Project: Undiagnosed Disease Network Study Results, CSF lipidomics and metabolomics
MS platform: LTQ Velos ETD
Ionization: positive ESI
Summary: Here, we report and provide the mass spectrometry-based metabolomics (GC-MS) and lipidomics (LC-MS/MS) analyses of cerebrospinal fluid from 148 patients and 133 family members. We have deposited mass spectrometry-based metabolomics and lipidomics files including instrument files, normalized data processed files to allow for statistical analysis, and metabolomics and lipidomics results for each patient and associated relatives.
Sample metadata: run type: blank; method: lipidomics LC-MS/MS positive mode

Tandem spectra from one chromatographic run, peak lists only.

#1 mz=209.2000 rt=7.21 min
(109.1318,12);(135.1412,31);(139.0746,147);(149.0319,999);(151.1089,34);(153.1960,56);(163.0629,12);(166.1962,38);(167.0263,452);(182.1753,416);
(190.1234,20);(191.0525,948);(191.9224,16)

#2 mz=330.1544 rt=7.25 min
(130.1252,62);(145.1301,230);(148.1316,35);(153.1887,39);(171.0796,61);(186.0176,999);(200.0665,35);(207.2122,94);(213.1036,61);(229.2327,34);
(237.1424,65);(255.2893,78);(258.1695,84);(267.2704,49);(268.2763,362);(269.3166,210);(270.3180,548);(272.3105,105);(281.9617,51);(311.2088,304);
(312.3124,228);(313.2079,113)

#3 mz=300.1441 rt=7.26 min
(93.0865,89);(111.0791,31);(156.0899,85);(170.0854,116);(181.0147,28);(187.0768,22);(201.2580,114);(210.0838,29);(242.0843,40);(242.9861,146);
(245.0157,44);(247.0064,102);(258.8465,80);(264.1331,67);(265.2996,70);(282.1871,393);(283.2270,999)

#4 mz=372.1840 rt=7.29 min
(129.0528,91);(138.8459,105);(159.1479,161);(186.0627,816);(187.2050,264);(227.1764,91);(255.1067,80);(268.2776,116);(283.2617,336);(298.2464,89);
(304.2159,91);(308.9123,102);(311.2772,93);(312.1683,207);(313.2971,97);(314.1027,178);(330.4056,186);(335.7645,106);(353.3857,424);(354.1894,506);
(355.3129,751);(356.0780,999)

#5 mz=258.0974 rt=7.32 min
(58.0112,233);(71.9919,66);(99.8791,51);(109.0057,94);(143.9792,94);(181.0828,133);(182.1091,70);(183.2170,153);(184.1494,89);(185.2249,116);
(186.0992,267);(198.0067,184);(199.2127,95);(199.9338,52);(201.1927,179);(212.1165,79);(213.1521,96);(214.9007,86);(223.1730,172);(238.0705,66);
(240.2161,999);(241.0960,504)

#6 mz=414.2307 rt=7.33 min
(123.1313,61);(255.2005,72);(282.2187,82);(300.9683,175);(302.2071,85);(313.2490,77);(345.8969,121);(353.3525,73);(354.2273,47);(356.1869,70);
(357.0672,999);(372.3415,83);(373.2345,57);(378.4290,56);(383.1235,122);(383.9751,86);(384.7645,54);(395.3465,205);(396.3144,392);(397.2127,895);
(405.9378,209)

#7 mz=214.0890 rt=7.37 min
(72.0996,45);(80.8979,43);(87.1004,302);(88.0145,49);(98.1152,32);(100.1232,112);(113.1203,95);(127.1305,68);(128.1496,67);(138.1635,144);
(139.1435,205);(154.0188,315);(157.0331,65);(157.9714,421);(161.1107,99);(195.1549,214);(196.1837,999);(197.0456,204)

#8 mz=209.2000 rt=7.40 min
(103.1067,11);(121.1045,24);(123.0524,15);(127.1183,16);(139.1083,170);(148.9988,969);(153.1603,62);(163.1785,17);(165.0759,14);(166.9749,513);
(182.2132,245);(191.0346,999);(193.1122,19)

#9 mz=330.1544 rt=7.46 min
(116.1019,42);(145.1646,198);(186.0412,999);(187.1053,132);(207.1326,80);(213.2068,60);(216.0171,50);(238.2431,151);(250.2628,56);(256.2620,58);
(258.1653,244);(268.3344,314);(270.2378,640);(271.9525,47);(272.7715,131);(274.2544,53);(288.8807,45);(294.2084,47);(295.2546,45);(311.3295,266);
(312.1679,316);(313.2670,124)

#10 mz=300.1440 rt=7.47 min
(79.1080,91);(105.9256,87);(107.0875,86);(111.0154,37);(133.8905,159);(167.8378,49);(169.1546,33);(171.9713,56);(175.0778,83);(199.7632,173);
(214.9553,41);(222.2034,31);(227.1423,63);(239.0266,40);(240.2859,330);(242.0912,105);(254.2627,160);(258.0522,126);(264.2037,33);(272.2953,263);
(282.2232,871);(283.2119,999)

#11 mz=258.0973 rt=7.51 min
(71.0908,55);(96.0562,120);(106.0098,43);(149.0014,146);(152.0797,121);(157.0853,65);(162.0517,94);(170.1703,73);(182.1774,43);(190.1352,79);
(196.1748,69);(196.8377,134);(199.1581,194);(199.9767,126);(201.1196,227);(216.1383,87);(222.1258,66);(223.1108,84);(227.8630,87);(240.1278,999);
(241.0850,465);(242.0147,67)

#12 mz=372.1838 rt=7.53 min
(159.1812,10);(185.9995,62);(258.0948,8);(260.1079,18);(268.3071,10);(283.2112,86);(295.2767,11);(300.2267,8);(311.1185,8);(312.1991,13);
(314.0075,15);(316.0348,8);(324.3487,8);(327.3275,10);(329.2946,26);(330.2043,14);(336.3214,15);(353.2491,29);(354.2657,95);(355.3507,94);
(356.0565,156);(372.1840,999)

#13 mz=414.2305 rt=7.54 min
(185.0636,60);(256.2602,54);(262.8186,57);(295.3272,95);(301.1801,256);(313.0893,115);(326.9006,52);(329.0135,110);(340.8988,126);(346.0494,68);
(353.9645,139);(356.0318,83);(357.1190,999);(373.1118,58);(377.7971,104);(383.9648,52);(395.3708,327);(396.3298,408);(397.2095,923);(404.9077,106);
(405.8321,310);(407.9129,57)

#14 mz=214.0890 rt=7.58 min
(57.9973,26);(71.9887,40);(72.9336,102);(95.1051,147);(98.9422,53);(109.1257,58);(121.1251,27);(146.1816,72);(154.1645,195);(155.1686,93);
(156.0560,122);(157.1247,118);(157.9544,131);(168.2000,125);(172.9401,137);(178.1442,95);(195.1275,136);(196.1598,999);(197.2184,197)

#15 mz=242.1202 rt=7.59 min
(56.9956,91);(110.0065,46);(129.0045,85);(152.1653,32);(155.1036,66);(156.1611,38);(164.9748,54);(169.1347,54);(171.1117,17);(180.1514,80);
(182.1278,999);(183.1441,380);(198.2377,19);(200.1254,106);(206.2013,21);(214.1855,61);(224.1128,456);(225.1342,211)

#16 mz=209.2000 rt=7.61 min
(69.0211,10);(97.1182,16);(113.0790,18);(127.1392,10);(139.1732,177);(149.0061,916);(151.1113,26);(152.1885,25);(153.1785,73);(163.1392,43);
(166.1781,28);(167.0658,499);(182.2035,339);(191.0050,999)

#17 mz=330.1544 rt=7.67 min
(135.0847,46);(145.0269,335);(176.1136,34);(185.9661,999);(187.0407,45);(207.1534,71);(213.1467,51);(237.1610,56);(245.0157,59);(255.2478,65);
(256.2302,47);(258.0865,184);(262.1009,32);(268.2908,391);(269.2948,102);(270.2753,290);(272.1306,73);(285.1606,44);(295.1314,47);(311.2316,158);
(312.1696,218);(313.1689,161)

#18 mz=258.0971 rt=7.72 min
(84.9753,58);(109.1232,161);(123.0924,69);(123.9631,205);(135.9191,118);(139.0139,72);(142.0864,60);(168.0045,101);(171.0381,70);(175.2173,44);
(186.1567,381);(190.1947,233);(198.2112,469);(199.1390,108);(200.0367,174);(213.1652,63);(216.1819,102);(223.0293,101);(230.1992,235);(240.1581,917);
(241.0565,999);(258.0959,546)

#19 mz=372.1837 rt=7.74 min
(159.1866,114);(185.9936,793);(187.1634,177);(240.2346,114);(254.8057,130);(256.9266,101);(260.2741,112);(269.3307,222);(283.2683,999);(295.2766,155);
(300.2686,261);(312.3031,200);(314.2469,100);(315.1422,101);(316.2104,99);(329.3148,227);(330.2054,107);(337.2253,166);(353.3114,329);(354.1568,783);
(355.1785,668);(356.1328,357)

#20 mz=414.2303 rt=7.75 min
(179.1106,92);(257.8513,74);(301.1707,268);(302.2365,98);(313.2667,83);(314.2224,71);(328.9108,202);(337.3946,101);(346.0740,149);(353.3607,131);
(354.2949,125);(355.3596,182);(356.1685,171);(357.1879,999);(369.2347,72);(383.2140,116);(384.2152,67);(395.3639,335);(396.2230,282);(397.1708,936);
(397.9814,74);(405.9626,260)

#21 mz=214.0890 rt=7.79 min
(86.0548,95);(88.1223,599);(95.0994,240);(99.0626,315);(115.8900,290);(131.1330,45);(142.0331,322);(149.0282,174);(150.1192,227);(156.1198,113);
(158.1164,999);(169.0686,349);(173.0643,86);(177.9830,68);(183.2054,84);(186.2210,220);(195.1739,426);(196.1425,731);(197.2461,857)

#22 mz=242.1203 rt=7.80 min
(69.0866,21);(85.0313,20);(102.0447,35);(106.1028,75);(107.0706,53);(126.0719,20);(130.1454,25);(138.1817,21);(150.1673,71);(164.0959,26);
(170.2181,35);(171.2030,31);(178.0679,58);(179.1627,77);(182.0790,999);(183.1263,84);(184.2283,51);(189.9093,60);(199.1527,62);(200.1129,318);
(224.1201,659);(225.2036,228)

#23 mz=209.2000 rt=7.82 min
(99.1105,11);(131.0623,13);(139.0810,180);(140.1280,19);(149.0504,999);(151.0657,12);(152.0301,15);(163.1953,18);(165.1668,13);(167.1497,355);
(181.1578,17);(182.1133,207);(189.8065,21);(191.0639,836)

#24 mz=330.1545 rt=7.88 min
(73.0844,56);(145.0647,321);(159.1625,45);(171.1144,56);(186.0412,999);(187.2000,80);(188.0161,36);(207.0639,130);(211.0289,37);(219.1325,65);
(230.1267,45);(234.2519,74);(255.2775,89);(258.1023,222);(259.2427,49);(269.2759,97);(270.2217,271);(294.0939,32);(302.1221,44);(311.1624,122);
(312.2662,250);(313.2778,120)

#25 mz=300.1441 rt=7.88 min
(82.1161,56);(130.0947,86);(134.1538,54);(140.1477,220);(144.1806,121);(170.1678,125);(179.1205,120);(179.9896,88);(185.9464,62);(208.1851,181);
(212.1673,63);(232.2740,219);(240.2477,149);(242.0207,63);(244.2660,125);(259.1425,177);(264.0499,103);(267.2542,134);(272.1313,99);(281.2571,120);
(282.1977,734);(283.2575,999)

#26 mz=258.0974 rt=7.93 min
(114.0303,181);(121.1368,107);(129.1597,76);(145.0839,80);(167.0956,150);(179.1320,110);(183.1454,165);(186.1573,226);(187.1638,133);(196.1819,131);
(198.1263,578);(198.8448,55);(214.1496,71);(216.1397,136);(222.0460,226);(223.2697,98);(226.8541,69);(228.1937,198);(229.0569,70);(235.9045,196);
(240.1495,999);(241.2130,985)

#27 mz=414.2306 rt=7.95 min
(282.2272,85);(301.0934,352);(307.1784,51);(324.1765,61);(346.2708,81);(354.2721,80);(355.2364,65);(356.0970,56);(357.2308,999);(359.2639,54);
(370.2520,68);(372.8171,69);(377.0384,66);(378.0186,155);(379.0382,129);(380.4340,59);(383.3078,88);(395.2344,310);(396.3062,566);(397.2412,820);
(404.9753,87);(406.2025,81)

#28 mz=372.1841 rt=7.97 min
(186.0495,80);(187.0556,23);(215.9561,8);(228.1587,21);(256.8687,21);(260.2566,9);(269.3302,27);(282.3422,14);(283.2541,166);(284.0208,12);
(300.1565,13);(310.3238,9);(312.1315,29);(313.2912,20);(333.7634,10);(336.0977,29);(337.3346,11);(353.3677,46);(354.2780,89);(355.1766,71);
(356.0845,103);(372.1867,999)

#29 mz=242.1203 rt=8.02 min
(98.0225,62);(106.0245,29);(113.0342,36);(127.0307,29);(141.0721,31);(157.0346,85);(167.1447,18);(178.0594,55);(181.1046,32);(182.0489,999);
(183.1181,463);(184.1028,42);(188.2247,66);(196.1909,78);(200.2274,371);(207.1079,140);(214.1953,28);(223.2783,88);(224.2638,232);(225.1076,299)

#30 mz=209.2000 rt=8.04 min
(69.0668,16);(98.9120,10);(109.1145,20);(111.0702,13);(124.9806,16);(139.1787,203);(149.0161,999);(166.9329,578);(173.1968,47);(182.1705,340);
(191.1050,934);(192.0014,57)

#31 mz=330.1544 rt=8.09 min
(135.1304,33);(145.0207,373);(149.0957,39);(171.1433,37);(185.9888,999);(187.1460,93);(189.7708,36);(199.0931,43);(201.1677,39);(220.1054,60);
(238.2361,68);(241.9989,43);(255.2653,71);(256.1430,71);(258.1222,212);(268.2484,313);(270.2242,299);(272.2738,103);(288.8768,74);(312.2389,262);
(313.2095,143);(321.7492,46)

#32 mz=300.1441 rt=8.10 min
(106.0151,94);(109.0358,59);(114.1168,73);(137.0941,102);(200.2376,67);(206.1092,64);(225.0883,140);(240.0556,178);(241.1853,199);(242.0768,97);
(244.2870,57);(245.0068,40);(252.8937,36);(269.8560,86);(271.0975,73);(282.1445,999);(283.1946,800);(283.8597,32);(285.2736,65)

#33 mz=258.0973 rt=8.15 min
(90.0821,110);(140.9057,57);(146.0050,96);(148.1856,91);(158.1245,113);(168.0117,79);(170.1219,153);(177.9765,55);(183.7821,49);(186.1221,265);
(190.0212,51);(198.0449,210);(198.9270,65);(201.1896,560);(212.1766,52);(214.1798,226);(216.0816,160);(222.1713,94);(223.1943,217);(230.1139,220);
(240.1876,999);(241.1145,947)

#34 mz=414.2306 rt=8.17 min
(255.2552,54);(270.2089,99);(282.0397,138);(297.3158,64);(301.2028,242);(302.2609,133);(313.1955,91);(351.2130,72);(353.1511,68);(354.4233,151);
(356.4022,181);(357.1214,999);(371.3868,59);(372.2604,96);(373.1499,120);(377.7165,70);(378.9146,51);(383.4031,92);(395.3638,268);(396.3253,422);
(397.2488,893);(406.0099,131)

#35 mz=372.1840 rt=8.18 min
(147.1755,101);(159.1548,83);(186.1243,409);(187.2097,146);(243.0979,72);(256.9779,104);(260.2332,120);(268.2555,144);(272.1264,83);(283.3551,999);
(295.1777,92);(300.2097,100);(311.3140,131);(313.1259,155);(314.3300,78);(327.2488,136);(329.3163,108);(330.1599,93);(353.3409,185);(354.2966,480);
(355.2780,241);(356.1082,182)

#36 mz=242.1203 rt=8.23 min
(72.0954,63);(86.0741,22);(105.9244,42);(114.1212,100);(155.0100,28);(164.9503,36);(182.0721,999);(183.1882,308);(188.0155,51);(189.0700,72);
(200.1502,436);(206.2562,234);(212.0143,39);(213.9232,70);(224.1687,803);(225.1776,541);(232.7694,115);(234.2375,77)

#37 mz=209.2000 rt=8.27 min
(83.0860,10);(85.1014,15);(95.0935,11);(97.1230,13);(110.1006,11);(111.0535,10);(123.9415,25);(135.0845,14);(139.1749,165);(149.0399,761);
(152.1525,19);(153.1782,36);(163.0779,37);(165.1872,11);(167.0017,506);(173.0319,17);(181.1631,13);(191.0812,999)

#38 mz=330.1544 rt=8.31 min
(137.1765,14);(145.1242,88);(180.2041,13);(186.0322,410);(186.9516,15);(207.1127,25);(230.0176,12);(237.2798,32);(238.2793,11);(241.1249,15);
(254.2861,12);(255.2335,19);(258.1907,30);(260.9685,12);(268.2066,75);(270.3055,81);(273.0695,21);(294.1438,16);(295.1617,24);(311.3095,46);
(313.2778,44);(330.1559,999)

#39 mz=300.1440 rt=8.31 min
(97.0993,128);(107.0733,137);(110.1367,33);(119.9449,78);(153.0504,51);(168.0417,174);(199.0789,86);(212.1056,27);(221.0174,194);(226.2376,309);
(240.0410,222);(241.0372,135);(242.1825,229);(242.9117,153);(255.7408,48);(258.2444,269);(262.1490,22);(265.1945,34);(268.7924,72);(282.0757,645);
(283.0990,999)

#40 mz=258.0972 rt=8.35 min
(67.0127,148);(90.0271,107);(102.1215,93);(112.0775,202);(123.0610,243);(127.1385,96);(134.0854,248);(156.1367,285);(165.1780,119);(169.1611,198);
(171.0275,111);(184.2357,187);(190.1831,167);(196.0088,200);(197.9798,180);(199.1817,247);(213.1106,211);(214.1615,231);(214.9627,260);(226.1975,214);
(240.1666,999);(241.2460,735)

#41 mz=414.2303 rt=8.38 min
(185.1405,50);(255.1761,92);(282.1231,84);(301.1450,360);(302.1310,90);(313.8881,80);(324.1759,59);(328.8930,105);(354.2193,143);(355.7180,129);
(357.0732,999);(371.1629,120);(373.1195,51);(377.9819,101);(379.4688,70);(383.2305,84);(384.3120,69);(385.2458,70);(395.2990,280);(396.2773,445);
(397.2809,761);(406.1201,165)

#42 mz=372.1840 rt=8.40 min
(106.0676,179);(133.0565,87);(159.1459,98);(186.0363,999);(187.0629,136);(210.1555,94);(255.0610,100);(256.8114,145);(259.2487,96);(283.3074,904);
(295.1043,108);(300.0926,130);(310.0261,175);(311.2768,100);(312.0719,197);(314.2133,138);(329.2335,164);(335.8975,117);(353.3194,377);(354.2430,426);
(355.1326,514);(356.0702,258)

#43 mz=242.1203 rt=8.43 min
(88.0857,133);(95.1248,54);(97.1194,80);(106.1026,57);(111.0962,55);(122.1346,52);(136.0874,75);(138.1252,60);(149.1248,39);(154.1901,47);
(156.0982,61);(182.1115,999);(183.1746,391);(184.0961,209);(185.0565,134);(196.1848,463);(198.1705,94);(200.2036,548);(206.2526,150);(207.2157,55);
(224.1868,763);(225.2698,193)

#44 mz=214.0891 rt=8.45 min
(69.9593,35);(86.1207,48);(99.1031,182);(114.0963,230);(122.9627,55);(131.1021,188);(131.9238,77);(137.1258,97);(140.1006,51);(151.1161,161);
(153.0543,181);(154.0322,352);(155.2025,149);(157.1302,161);(158.1113,221);(168.1849,139);(186.0542,124);(196.0381,999);(197.1846,457)

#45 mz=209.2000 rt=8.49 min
(99.1193,24);(111.1055,10);(121.1247,11);(123.0757,12);(125.0684,14);(139.0919,129);(149.0156,999);(151.1286,11);(152.0794,26);(153.1040,14);
(167.1085,536);(173.0876,23);(177.0124,10);(190.9701,978)

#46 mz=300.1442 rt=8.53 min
(82.1169,74);(106.0496,186);(114.1365,35);(128.9042,55);(160.1848,67);(167.9863,131);(200.9568,69);(225.2760,90);(226.0991,120);(232.2051,54);
(238.1464,28);(239.9734,152);(242.1735,61);(254.1938,60);(254.9610,64);(265.1968,42);(272.2599,125);(280.3047,156);(282.3130,613);(283.1050,999)

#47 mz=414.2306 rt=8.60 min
(179.1046,59);(185.0466,64);(229.0936,72);(282.1703,67);(297.3419,64);(301.1603,400);(302.2180,83);(346.2285,63);(353.4223,161);(354.2621,120);
(355.3111,147);(356.2877,153);(357.1508,999);(371.2625,92);(373.0821,89);(377.8186,58);(383.1520,80);(384.4486,111);(395.3344,358);(396.2373,471);
(397.2326,602);(405.8513,257)

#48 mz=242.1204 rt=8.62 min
(87.0664,63);(121.0958,107);(127.1552,124);(140.1260,27);(143.1657,36);(148.0766,16);(155.0124,62);(165.0992,161);(167.0681,242);(170.2080,19);
(182.1467,999);(183.1327,400);(184.1939,41);(186.1741,37);(200.1401,24);(205.9655,44);(212.2481,56);(214.2140,80);(223.1969,85);(224.1263,691);
(225.1962,405);(225.8359,81)

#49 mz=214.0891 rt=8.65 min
(58.0838,72);(121.0694,97);(126.0712,94);(134.9992,93);(155.1033,130);(156.1556,131);(156.9109,110);(158.0700,665);(166.2008,52);(168.2173,185);
(170.1741,51);(172.0211,172);(173.0284,207);(178.0391,62);(182.1764,50);(195.1537,75);(197.0997,999)

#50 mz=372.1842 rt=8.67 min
(159.1613,20);(186.1192,140);(187.1744,34);(228.2078,20);(240.0994,26);(254.8354,18);(256.8482,18);(260.1674,18);(268.2901,28);(269.3002,60);
(287.0270,23);(300.0872,44);(313.2203,35);(328.2410,24);(329.2459,38);(334.3459,18);(336.0356,43);(337.0822,25);(354.3037,129);(355.3964,293);
(356.0793,999);(357.0044,18)

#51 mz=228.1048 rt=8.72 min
(109.1217,78);(130.1100,65);(144.0468,67);(160.1096,142);(164.1721,97);(167.0908,121);(168.2170,200);(171.2193,119);(175.0393,255);(183.0851,84);
(185.9432,146);(187.0477,702);(191.1121,55);(210.2336,999)

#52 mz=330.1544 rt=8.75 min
(136.0151,44);(140.9903,34);(145.0999,185);(157.0214,51);(179.0156,42);(185.0484,32);(186.1660,999);(187.0350,35);(190.0830,49);(205.9931,36);
(207.1150,132);(238.1556,93);(254.0274,38);(255.2916,125);(256.1981,41);(258.1626,301);(269.3003,97);(270.3035,260);(271.1374,32);(311.2259,200);
(312.3187,211);(313.2029,93)

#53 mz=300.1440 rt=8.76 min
(106.0209,60);(134.1152,26);(156.0320,19);(168.1934,22);(170.9305,63);(185.2292,67);(199.1544,229);(213.2257,91);(226.2458,51);(237.2102,31);
(240.1569,240);(242.7581,80);(253.1546,32);(254.1056,36);(255.0370,121);(282.2826,439);(283.2015,999);(288.3104,23)

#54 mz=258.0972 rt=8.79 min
(59.0233,78);(74.0638,161);(106.0681,53);(115.1083,106);(137.0951,51);(155.1952,159);(161.0688,77);(179.1155,187);(183.1581,507);(184.1528,84);
(186.2086,333);(187.2174,144);(189.1514,87);(190.1208,193);(198.8613,122);(200.0977,309);(212.1070,78);(223.2592,220);(228.1712,84);(240.2536,999);
(241.2801,329);(242.3065,45)

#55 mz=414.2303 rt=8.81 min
(106.0992,72);(187.2173,47);(229.1877,50);(282.1660,84);(294.2047,45);(301.1193,239);(302.2480,102);(311.2081,65);(313.2841,135);(329.0517,60);
(354.2283,90);(355.3341,95);(357.1348,999);(378.0069,119);(379.1185,48);(384.4125,74);(391.9549,63);(395.3155,130);(396.2418,480);(397.2953,629);
(398.2032,101);(405.7393,180)

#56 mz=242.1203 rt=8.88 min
(71.0845,53);(106.0964,49);(109.0525,61);(115.0919,27);(156.0331,61);(162.0642,15);(170.1069,15);(175.1748,32);(181.1429,85);(182.0654,999);
(183.1140,449);(196.0724,89);(198.0101,19);(198.8541,55);(206.1761,32);(207.2516,24);(214.1126,39);(224.1426,564);(225.1784,129)

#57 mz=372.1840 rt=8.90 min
(148.1414,104);(159.1382,116);(186.1184,467);(187.2009,393);(244.1223,136);(256.8614,106);(260.1891,181);(268.2685,166);(282.6920,90);(284.2002,124);
(300.1343,150);(310.3676,133);(311.2944,101);(314.9675,123);(328.0978,158);(328.9299,133);(329.6716,142);(353.2942,293);(354.2529,878);(355.1950,999);
(356.0582,771);(366.3937,109)

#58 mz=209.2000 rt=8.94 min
(99.0832,13);(121.0700,15);(135.1401,53);(139.1361,248);(148.9926,899);(153.1345,57);(165.1004,43);(167.0843,448);(177.0697,11);(181.1469,37);
(182.2285,378);(191.0002,999);(192.1312,18)

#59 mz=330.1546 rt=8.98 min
(82.9550,28);(123.0729,32);(145.0726,177);(149.1481,26);(186.0822,999);(238.1613,50);(255.0872,30);(256.3038,59);(258.1702,166);(262.0083,42);
(268.2798,110);(269.2660,58);(270.2761,251);(272.0864,26);(273.0195,72);(283.1983,33);(285.9804,38);(288.1926,51);(295.1797,33);(311.2610,133);
(312.0941,238);(313.1790,42)

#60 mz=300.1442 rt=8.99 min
(106.0902,26);(148.1885,29);(150.0951,18);(180.1715,46);(190.1025,17);(193.8932,17);(204.1559,12);(225.2614,24);(225.9662,6);(232.1914,36);
(240.0382,52);(241.2556,23);(243.0115,11);(256.0001,8);(282.2557,157);(283.1578,391);(284.0130,15);(300.1471,999)
